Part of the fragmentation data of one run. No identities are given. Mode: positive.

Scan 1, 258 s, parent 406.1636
m/z | RA
92.9744 | 8
194.0223 | 16
204.0065 | 30
233.0083 | 5
234.0177 | 2
325.7468 | 1
388.1518 | 16
406.1632 | 100

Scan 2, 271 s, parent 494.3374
m/z | RA
86.0966 | 10
104.1070 | 2
124.9999 | 5
144.1019 | 4
184.0733 | 100
236.1493 | 46
476.3374 | 12

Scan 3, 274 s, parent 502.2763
m/z | RA
125.0169 | 6
126.0246 | 4
127.0324 | 13
159.0046 | 31
161.0204 | 13
184.0907 | 4
185.0983 | 16
213.0151 | 7
215.0308 | 4
217.0696 | 5
361.2738 | 6
399.2141 | 21
458.2871 | 100
502.2769 | 5

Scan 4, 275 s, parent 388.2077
m/z | RA
85.1141 | 2
176.0658 | 15
186.0499 | 30
215.0527 | 3
228.0753 | 3
315.2321 | 3
370.1962 | 19
388.2073 | 100

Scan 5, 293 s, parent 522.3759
m/z | RA
86.0965 | 12
100.1121 | 4
124.9997 | 6
144.1021 | 3
184.0733 | 100
236.1494 | 10
522.3789 | 67

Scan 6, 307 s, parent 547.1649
m/z | RA
210.9789 | 3
286.3401 | 4
329.8947 | 4
346.9981 | 3
387.4232 | 4
396.1244 | 5
397.1321 | 13
398.1424 | 20
431.7460 | 4
489.1607 | 4
490.1634 | 9
491.1742 | 51
519.1699 | 90
547.1644 | 100

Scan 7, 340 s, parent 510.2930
m/z | RA
88.0394 | 3
104.1071 | 3
124.9374 | 15
142.9474 | 4
167.9796 | 52
264.7450 | 3
338.2997 | 3
423.3084 | 5
449.2403 | 100
469.3298 | 4
510.2925 | 50

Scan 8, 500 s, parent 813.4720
m/z | RA
129.1008 | 7
188.0696 | 7
246.2461 | 7
270.7409 | 8
311.1383 | 15
313.2740 | 17
337.3578 | 7
383.1612 | 16
496.2454 | 7
498.1323 | 7
671.3503 | 7
813.4785 | 100

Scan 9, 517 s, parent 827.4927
m/z | RA
188.0681 | 7
311.1365 | 11
369.1787 | 4
397.1732 | 14
464.2518 | 3
481.3037 | 5
509.2994 | 5
510.2567 | 8
567.3403 | 5
622.3824 | 2
657.3260 | 8
680.4227 | 3
769.4496 | 4
827.4925 | 100

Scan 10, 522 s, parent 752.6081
m/z | RA
100.0759 | 5
118.0863 | 30
146.9819 | 4
160.0966 | 4
252.1441 | 100
297.8520 | 4
426.3606 | 5
436.3815 | 5
470.3511 | 11
488.3589 | 12
498.3773 | 25
516.3903 | 44
684.5679 | 6
752.6051 | 98

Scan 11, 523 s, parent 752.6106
m/z | RA
118.0861 | 29
192.1164 | 5
230.9101 | 5
236.1487 | 8
252.1441 | 84
449.0200 | 5
470.3506 | 8
488.3564 | 15
494.3450 | 6
498.3794 | 25
516.3901 | 49
600.6722 | 5
681.5899 | 6
752.6068 | 100

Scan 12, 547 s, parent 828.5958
m/z | RA
113.0594 | 6
255.7479 | 4
347.2195 | 36
459.2724 | 4
587.4270 | 7
626.3875 | 4
725.5280 | 6
741.4022 | 7
741.5268 | 100
769.5102 | 8
828.5890 | 14

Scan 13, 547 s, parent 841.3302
m/z | RA
202.9917 | 5
242.2540 | 6
522.5137 | 6
535.7402 | 6
567.1299 | 80
568.1388 | 100

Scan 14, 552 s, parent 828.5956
m/z | RA
80.8999 | 5
85.0282 | 6
113.0598 | 5
184.0735 | 7
252.8911 | 5
288.3600 | 5
347.2201 | 23
459.2719 | 9
704.9094 | 5
741.5255 | 100
769.5134 | 10
805.7531 | 6
821.1180 | 5
828.5881 | 18

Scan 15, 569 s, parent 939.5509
m/z | RA
169.0688 | 3
194.0944 | 4
329.0439 | 4
494.4754 | 3
497.1819 | 13
556.1953 | 100
569.2072 | 8
629.2262 | 75
861.0333 | 4

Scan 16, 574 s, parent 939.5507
m/z | RA
300.1121 | 2
430.2590 | 2
482.9260 | 3
496.1746 | 3
497.1827 | 19
524.1670 | 3
537.8622 | 2
556.1953 | 100
569.2009 | 7
629.2252 | 67
661.2565 | 4
828.6242 | 3

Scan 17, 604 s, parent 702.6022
m/z | RA
198.1855 | 3
235.0475 | 3
387.3787 | 3
615.5321 | 100
628.5643 | 50
702.6027 | 26

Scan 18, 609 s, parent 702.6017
m/z | RA
112.0976 | 2
404.3498 | 4
615.5314 | 100
628.4619 | 4
628.5632 | 49
702.6014 | 21

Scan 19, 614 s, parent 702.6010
m/z | RA
404.3487 | 2
615.5322 | 100
628.5646 | 42
702.6027 | 21

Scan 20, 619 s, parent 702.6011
m/z | RA
404.3503 | 2
615.5325 | 100
628.5636 | 42
702.5996 | 24

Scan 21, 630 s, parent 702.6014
m/z | RA
615.5320 | 100
628.5638 | 49
658.6157 | 2
702.6014 | 23

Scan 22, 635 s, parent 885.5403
m/z | RA
119.0941 | 3
207.8538 | 4
473.1954 | 4
475.2127 | 9
519.2373 | 11
547.2341 | 100
579.2606 | 14
606.2490 | 13
607.2546 | 69
749.5255 | 4
885.5296 | 5

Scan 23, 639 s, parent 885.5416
m/z | RA
473.1937 | 5
474.2048 | 3
475.2151 | 4
519.2382 | 6
547.2339 | 100
570.3879 | 2
579.2584 | 11
606.2479 | 11
607.2548 | 52
857.5500 | 3
885.5427 | 7

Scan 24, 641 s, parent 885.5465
m/z | RA
131.9930 | 3
174.8885 | 3
231.7920 | 3
280.2329 | 3
384.9045 | 3
424.9165 | 3
430.3513 | 3
447.2169 | 5
519.2374 | 9
547.2330 | 100
579.2633 | 13
606.2498 | 13
607.2550 | 67
857.5540 | 4

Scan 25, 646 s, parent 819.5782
m/z | RA
153.1912 | 5
258.9708 | 5
418.4164 | 6
775.5538 | 12
801.5657 | 18
819.5754 | 100

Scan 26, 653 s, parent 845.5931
m/z | RA
91.8692 | 8
128.8824 | 5
140.8685 | 6
372.7615 | 7
548.3566 | 6
549.2865 | 9
609.6996 | 8
774.6629 | 6
801.5647 | 13
827.5815 | 16
845.5914 | 100

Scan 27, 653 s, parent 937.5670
m/z | RA
84.9327 | 4
129.9591 | 4
237.1450 | 4
265.1959 | 4
273.8922 | 4
360.1700 | 5
529.2449 | 15
557.2404 | 18
585.2363 | 13
589.2682 | 6
617.2601 | 100
895.5603 | 10

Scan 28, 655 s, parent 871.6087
m/z | RA
135.9039 | 5
463.2465 | 7
477.2719 | 6
507.2780 | 11
521.2911 | 8
523.3076 | 9
549.3205 | 15
551.3018 | 38
577.3193 | 46
594.3196 | 47
595.3277 | 88
617.8707 | 5
743.7390 | 4
871.6085 | 100

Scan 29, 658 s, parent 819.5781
m/z | RA
114.8447 | 4
362.3567 | 4
495.1330 | 4
548.4785 | 4
662.2177 | 4
775.5471 | 11
801.5668 | 20
819.5764 | 100

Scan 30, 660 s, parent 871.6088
m/z | RA
87.0915 | 4
183.1163 | 3
310.0572 | 4
463.2479 | 5
507.2749 | 15
521.2913 | 9
523.3057 | 10
533.2531 | 5
549.3238 | 13
551.3007 | 38
577.3171 | 66
594.3218 | 47
595.3284 | 100
871.6074 | 99

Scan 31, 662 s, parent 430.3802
m/z | RA
121.0647 | 2
136.0881 | 7
137.0963 | 3
152.0840 | 2
164.0831 | 44
165.0910 | 100
166.0948 | 4
177.0910 | 2
191.1067 | 3
205.1220 | 12
430.3803 | 99

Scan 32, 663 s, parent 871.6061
m/z | RA
281.3087 | 5
507.2769 | 8
521.2900 | 8
523.3107 | 7
533.2552 | 9
546.4223 | 5
549.3188 | 6
551.3011 | 41
577.3153 | 48
593.2725 | 12
594.3222 | 43
595.3283 | 84
725.5292 | 5
871.6067 | 100

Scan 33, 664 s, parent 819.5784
m/z | RA
451.2845 | 4
505.2996 | 4
751.5322 | 11
775.5472 | 4
801.5650 | 19
819.5753 | 100

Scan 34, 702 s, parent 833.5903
m/z | RA
91.9340 | 3
430.2725 | 5
507.8466 | 4
789.5668 | 14
815.5790 | 13
833.5926 | 100

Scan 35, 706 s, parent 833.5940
m/z | RA
126.0821 | 1
131.8267 | 1
177.8837 | 1
209.9768 | 1
296.1587 | 1
549.3151 | 2
551.3010 | 4
577.3178 | 4
591.7860 | 1
787.5933 | 3
789.5662 | 10
815.5813 | 18
833.5931 | 100

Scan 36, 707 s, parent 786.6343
m/z | RA
85.0285 | 4
113.0596 | 4
124.0869 | 100
395.3134 | 2
417.2974 | 9
430.3313 | 2
699.5533 | 60
712.5851 | 12
786.6230 | 38

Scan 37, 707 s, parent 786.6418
m/z | RA
113.0597 | 3
124.0869 | 100
417.2990 | 5
699.5527 | 41
712.5863 | 10

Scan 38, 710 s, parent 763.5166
m/z | RA
101.0710 | 100
102.0742 | 9
102.1278 | 2
144.1018 | 2
236.1493 | 14
482.3841 | 5
500.3952 | 8

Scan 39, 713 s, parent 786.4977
m/z | RA
113.0595 | 3
124.0870 | 100
417.2981 | 6
699.5531 | 38
712.5875 | 6

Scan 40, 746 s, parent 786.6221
m/z | RA
84.9147 | 3
85.0284 | 5
113.0595 | 5
124.0868 | 4
165.9666 | 3
187.2207 | 3
251.1897 | 3
370.0607 | 3
417.2972 | 12
430.3258 | 4
664.9266 | 3
699.5532 | 100
712.5851 | 17
786.6198 | 58

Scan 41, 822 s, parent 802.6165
m/z | RA
121.1356 | 5
140.0680 | 96
377.3066 | 11
383.3597 | 6
417.2977 | 33
462.2754 | 6
560.7740 | 7
677.7386 | 8
681.5411 | 100
715.5457 | 23
740.6169 | 11
788.6351 | 6
802.6122 | 47

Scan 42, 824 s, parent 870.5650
m/z | RA
459.2166 | 48
460.2253 | 24
461.2342 | 7
492.2523 | 13
519.2382 | 49
520.2451 | 20
531.2380 | 54
532.2474 | 7
533.2545 | 44
548.2789 | 11
577.2426 | 7
591.2581 | 29
592.2672 | 48
870.5629 | 100

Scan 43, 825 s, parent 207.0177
m/z | RA
115.9640 | 100
116.9719 | 7
133.9745 | 22
148.0866 | 3
156.9906 | 5
165.1131 | 4
165.9908 | 8
184.0014 | 12
190.0977 | 3

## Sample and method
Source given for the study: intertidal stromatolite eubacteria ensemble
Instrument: Q Exactive
Preparation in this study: Dried or wet substrate cores extracted with 100% methanol; reverse-phase C18 LC-MS/MS on Q Exactive, positive ESI.
Run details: setting: Inflow of pool; time: day 1; extract: methanol (100%); method: C18 reverse phase, positive ESI, Q Exactive; material: stromatolite substrate core; core depth: top
Dataset: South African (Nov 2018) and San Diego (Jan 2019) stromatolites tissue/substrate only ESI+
